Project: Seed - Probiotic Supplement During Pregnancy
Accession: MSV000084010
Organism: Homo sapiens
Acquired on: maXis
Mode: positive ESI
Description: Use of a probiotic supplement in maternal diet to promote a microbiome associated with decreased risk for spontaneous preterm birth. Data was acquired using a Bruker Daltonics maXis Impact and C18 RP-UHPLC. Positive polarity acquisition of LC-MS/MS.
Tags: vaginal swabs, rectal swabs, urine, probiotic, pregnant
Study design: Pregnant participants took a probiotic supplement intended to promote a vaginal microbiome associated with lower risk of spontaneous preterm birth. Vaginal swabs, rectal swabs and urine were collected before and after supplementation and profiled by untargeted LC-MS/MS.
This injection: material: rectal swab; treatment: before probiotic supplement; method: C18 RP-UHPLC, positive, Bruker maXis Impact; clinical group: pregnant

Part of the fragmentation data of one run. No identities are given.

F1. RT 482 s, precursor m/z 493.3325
246.157 1, 298.184 1, 316.197 1, 409.266 2, 427.277 3,
436.276 1, 449.306 7, 450.309 2, 451.317 1, 476.386 1,
490.324 1, 490.392 1, 491.333 6, 493.332 100

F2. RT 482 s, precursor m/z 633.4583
165.092 1, 205.198 2, 321.241 1, 333.171 2, 335.222 2,
630.402 2, 630.437 2, 630.913 1, 631.328 1, 631.422 32,
633.459 100

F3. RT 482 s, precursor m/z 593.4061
393.355 8, 411.366 7, 589.430 3, 590.436 74, 591.389 4,
591.438 24, 593.406 100

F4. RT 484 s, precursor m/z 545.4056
477.334 1, 542.405 1, 543.323 1, 543.389 1, 545.406 100

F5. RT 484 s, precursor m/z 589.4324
133.103 3, 215.130 5, 277.219 4, 317.177 5, 395.205 7,
411.363 15, 412.360 4, 531.244 4, 575.523 3, 586.254 4,
586.379 3, 587.297 9, 587.413 28, 589.432 100

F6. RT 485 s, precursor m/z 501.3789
156.079 1, 337.164 1, 442.211 1, 498.282 2, 499.356 3,
501.379 100

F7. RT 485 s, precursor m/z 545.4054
337.106 2, 421.222 2, 507.316 2, 542.467 2, 543.384 11,
543.872 2, 545.405 100

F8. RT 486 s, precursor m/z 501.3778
95.088 2, 377.185 2, 462.307 1, 498.277 4, 498.341 2,
499.281 2, 499.361 7, 501.378 100

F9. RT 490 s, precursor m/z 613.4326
133.102 1, 149.058 1, 195.102 1, 317.172 1, 393.353 1,
411.352 1, 412.366 2, 609.900 2, 610.346 5, 610.413 2,
610.491 1, 611.357 3, 611.420 8, 613.432 100

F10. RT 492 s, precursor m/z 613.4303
109.065 1, 313.278 1, 317.173 1, 471.333 1, 610.348 5,
610.418 4, 611.314 3, 611.351 3, 611.402 3, 611.434 3,
613.430 100

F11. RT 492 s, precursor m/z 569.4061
133.089 1, 167.071 1, 368.357 3, 389.256 1, 399.320 1,
447.299 1, 453.343 1, 566.337 1, 566.464 1, 566.892 1,
567.301 1, 567.389 11, 569.405 100

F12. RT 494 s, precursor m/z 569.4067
368.359 2, 389.252 1, 566.387 1, 567.324 2, 567.390 7,
569.405 100

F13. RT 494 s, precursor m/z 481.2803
137.069 2, 414.348 2, 423.325 9, 424.331 3, 425.219 8,
441.241 3, 443.317 4, 464.323 3, 464.382 3, 465.325 3,
478.317 3, 478.413 3, 479.334 17, 481.280 100

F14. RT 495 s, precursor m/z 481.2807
81.073 2, 139.077 2, 221.123 2, 397.312 2, 423.328 3,
425.220 8, 443.310 4, 478.333 2, 479.344 15, 479.408 2,
481.281 100

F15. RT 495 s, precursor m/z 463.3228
95.087 6, 149.096 8, 163.114 10, 165.092 100, 166.094 10,
177.093 14, 191.110 9, 203.109 9, 205.125 17, 219.142 11,
231.139 9, 427.356 15, 428.367 8, 463.320 26

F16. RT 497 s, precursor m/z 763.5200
583.462 4, 760.531 20, 761.436 6, 761.540 44, 763.521 100

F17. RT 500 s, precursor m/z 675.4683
233.078 2, 349.182 2, 365.135 3, 672.451 13, 672.937 12,
673.485 16, 673.938 5, 675.470 100

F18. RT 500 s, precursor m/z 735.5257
293.194 6, 321.243 5, 731.497 5, 732.441 13, 732.511 22,
733.504 28, 735.524 100

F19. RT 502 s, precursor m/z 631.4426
125.098 3, 295.195 4, 305.165 3, 319.223 6, 321.244 6,
331.216 6, 333.172 4, 335.221 12, 615.477 4, 628.416 25,
628.922 10, 629.460 51, 629.911 4, 631.444 100

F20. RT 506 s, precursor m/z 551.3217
393.190 2, 421.188 2, 449.254 12, 450.258 3, 451.267 7,
477.250 13, 478.255 3, 495.261 6, 496.260 1, 519.310 4,
548.432 1, 549.311 2, 549.382 2, 551.321 100

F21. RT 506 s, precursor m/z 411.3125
81.077 2, 109.102 1, 171.113 2, 173.098 10, 174.101 1,
175.111 2, 191.110 6, 225.157 2, 393.320 3, 411.311 100

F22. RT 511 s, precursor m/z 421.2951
93.070 3, 107.088 2, 120.081 2, 121.085 3, 123.117 4,
135.120 5, 140.070 2, 161.137 3, 265.156 3, 337.185 3,
383.329 2, 406.326 2, 407.333 3, 421.294 100

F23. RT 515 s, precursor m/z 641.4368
163.077 2, 277.106 2, 305.159 6, 306.158 2, 412.398 2,
523.358 3, 529.377 2, 621.451 2, 638.441 4, 638.509 3,
639.351 2, 639.397 3, 639.455 5, 641.435 100

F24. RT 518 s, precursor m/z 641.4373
157.123 1, 184.892 1, 305.160 3, 529.384 1, 638.407 2,
638.457 2, 639.308 2, 639.377 1, 639.451 4, 639.531 1,
641.437 100

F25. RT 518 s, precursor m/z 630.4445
117.091 15, 175.132 6, 246.136 11, 371.242 6, 386.381 100,
387.385 36, 389.251 9, 447.296 8, 500.412 11, 505.344 9,
541.470 32, 542.484 7, 627.445 28, 628.458 11

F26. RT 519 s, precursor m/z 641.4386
125.096 2, 135.117 2, 161.101 2, 171.014 2, 277.102 3,
305.160 10, 306.159 2, 398.384 2, 638.425 3, 638.504 3,
639.448 7, 641.437 100

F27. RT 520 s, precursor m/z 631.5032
200.129 6, 228.123 5, 246.135 11, 335.224 4, 386.379 100,
387.384 31, 388.391 8, 500.412 9, 541.474 26, 542.483 11,
628.457 4, 629.432 13, 631.506 32

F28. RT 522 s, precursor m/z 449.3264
163.151 5, 199.001 4, 199.029 4, 409.310 6, 430.332 10,
446.314 8, 447.347 13, 449.326 100

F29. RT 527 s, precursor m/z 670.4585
293.210 1, 655.450 1, 667.075 1, 667.384 1, 667.424 2,
667.486 5, 667.962 2, 668.463 4, 668.505 4, 670.459 100

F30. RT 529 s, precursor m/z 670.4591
407.192 1, 407.215 1, 617.310 1, 667.389 1, 667.517 4,
668.453 2, 668.522 3, 670.459 100

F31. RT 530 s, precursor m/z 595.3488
97.065 2, 399.319 3, 465.208 4, 517.325 3, 537.271 3,
539.287 14, 540.288 3, 576.476 4, 577.481 4, 592.398 4,
592.450 3, 593.385 9, 593.448 6, 595.350 100

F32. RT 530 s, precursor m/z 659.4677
117.092 26, 227.132 9, 233.178 9, 255.161 9, 305.160 27,
313.199 9, 331.209 13, 389.258 32, 447.292 18, 505.336 28,
563.376 10, 621.432 9, 656.485 16, 657.495 100

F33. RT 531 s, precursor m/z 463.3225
119.089 64, 209.120 72, 460.330 100, 461.401 81

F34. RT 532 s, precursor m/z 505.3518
149.135 2, 249.111 3, 437.341 4, 438.346 2, 461.327 4,
463.322 2, 490.409 3, 502.352 2, 503.340 4, 503.405 3,
505.352 100

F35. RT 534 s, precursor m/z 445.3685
121.103 4, 189.165 4, 203.183 4, 287.237 5, 288.240 6,
442.377 100, 443.380 34

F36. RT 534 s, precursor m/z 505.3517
437.344 52, 438.345 28, 459.324 6, 460.329 8, 461.332 65,
462.333 8, 463.350 13, 465.339 3, 467.348 3, 481.362 4,
490.402 4, 502.369 6, 503.315 20, 505.351 100

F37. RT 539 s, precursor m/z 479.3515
459.330 3, 476.327 5, 476.384 3, 477.337 65, 479.353 100

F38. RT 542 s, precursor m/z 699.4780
171.103 1, 227.129 2, 275.117 1, 349.187 1, 397.223 2,
401.226 1, 415.239 1, 491.365 1, 509.387 3, 680.489 1,
696.403 1, 696.462 2, 697.457 2, 699.477 100

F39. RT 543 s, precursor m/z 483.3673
466.445 9, 480.364 5, 480.423 9, 481.340 14, 481.372 14,
483.368 100

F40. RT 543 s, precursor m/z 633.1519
223.065 2, 226.057 2, 285.012 3, 287.011 2, 299.078 2,
301.059 3, 355.070 4, 356.074 4, 357.071 6, 361.024 2,
630.429 3, 630.466 4, 631.457 4, 633.152 100

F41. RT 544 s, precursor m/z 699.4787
125.096 1, 171.102 1, 189.114 1, 227.128 2, 397.223 1,
415.234 2, 447.298 1, 509.386 2, 696.462 1, 696.562 1,
696.607 1, 697.465 2, 697.515 1, 699.479 100

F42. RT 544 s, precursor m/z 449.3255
434.363 5, 447.326 100, 449.331 12

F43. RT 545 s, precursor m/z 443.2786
133.102 5, 135.116 6, 149.097 6, 163.148 4, 177.166 6,
191.177 5, 288.240 5, 302.222 6, 422.348 5, 439.356 5,
440.364 100, 441.340 35, 441.362 32, 443.280 71

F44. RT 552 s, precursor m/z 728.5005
447.303 1, 551.496 1, 724.962 2, 725.410 1, 725.475 4,
725.553 3, 725.965 1, 726.118 1, 726.443 1, 726.502 2,
726.562 2, 728.500 100

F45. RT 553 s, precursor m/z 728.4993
175.131 1, 215.141 1, 337.107 2, 357.194 1, 724.963 1,
725.474 1, 725.561 1, 726.522 1, 728.500 100

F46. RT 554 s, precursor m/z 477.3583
462.411 49, 463.416 8, 474.411 5, 475.417 9, 477.357 100

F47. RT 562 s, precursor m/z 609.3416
149.063 2, 205.194 2, 355.077 2, 411.364 2, 483.346 2,
606.445 6, 606.502 3, 607.327 27, 607.451 5, 609.342 100

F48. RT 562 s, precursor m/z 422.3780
95.086 4, 109.104 6, 121.104 5, 147.117 6, 149.096 6,
215.179 7, 219.179 4, 422.381 100

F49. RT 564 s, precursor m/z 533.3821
83.086 1, 181.162 1, 219.098 1, 249.108 2, 262.253 1,
318.786 1, 516.369 1, 530.432 1, 531.387 6, 533.382 100

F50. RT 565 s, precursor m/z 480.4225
462.411 100, 463.416 34, 464.417 4, 480.422 47

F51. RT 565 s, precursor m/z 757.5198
331.215 1, 337.108 1, 447.294 1, 457.317 2, 621.419 1,
754.563 1, 755.515 1, 755.567 4, 757.520 100

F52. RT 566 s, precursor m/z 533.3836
71.087 3, 132.067 2, 408.792 3, 426.799 3, 530.360 3,
531.316 3, 531.393 21, 533.385 100

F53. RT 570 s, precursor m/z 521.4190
319.232 7, 321.239 12, 518.430 6, 519.404 24, 521.416 100

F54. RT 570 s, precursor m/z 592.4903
195.101 19, 196.107 5, 279.100 4, 335.220 38, 336.228 7,
549.357 6, 573.451 5, 589.414 21, 590.441 15, 592.490 100

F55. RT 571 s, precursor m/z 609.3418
105.071 3, 119.087 2, 171.139 3, 411.361 8, 423.366 8,
425.366 3, 441.315 2, 606.459 4, 607.326 29, 607.445 10,
609.342 100

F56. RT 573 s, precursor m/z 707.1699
223.066 2, 227.041 1, 285.012 1, 299.066 3, 355.070 3,
356.073 3, 357.068 6, 358.073 1, 371.101 1, 431.090 2,
704.484 2, 705.463 2, 705.530 1, 707.171 100

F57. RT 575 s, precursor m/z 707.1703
223.067 4, 225.050 3, 299.061 3, 343.027 2, 355.074 3,
356.074 5, 357.068 9, 360.030 2, 361.027 3, 371.101 2,
431.089 2, 705.465 2, 705.507 4, 707.170 100

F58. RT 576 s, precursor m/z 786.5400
167.144 1, 276.231 1, 294.245 1, 337.105 1, 338.111 1,
365.137 1, 471.308 2, 472.309 1, 604.535 2, 783.522 1,
783.596 3, 784.532 1, 784.600 2, 786.541 100

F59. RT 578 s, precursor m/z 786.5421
175.134 1, 337.107 1, 424.376 1, 447.294 1, 782.573 1,
783.587 3, 784.598 2, 786.540 100

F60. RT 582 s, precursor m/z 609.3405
355.076 4, 421.342 2, 423.361 16, 424.363 5, 441.322 7,
564.394 2, 606.458 6, 607.326 20, 607.407 4, 607.485 11,
609.341 100
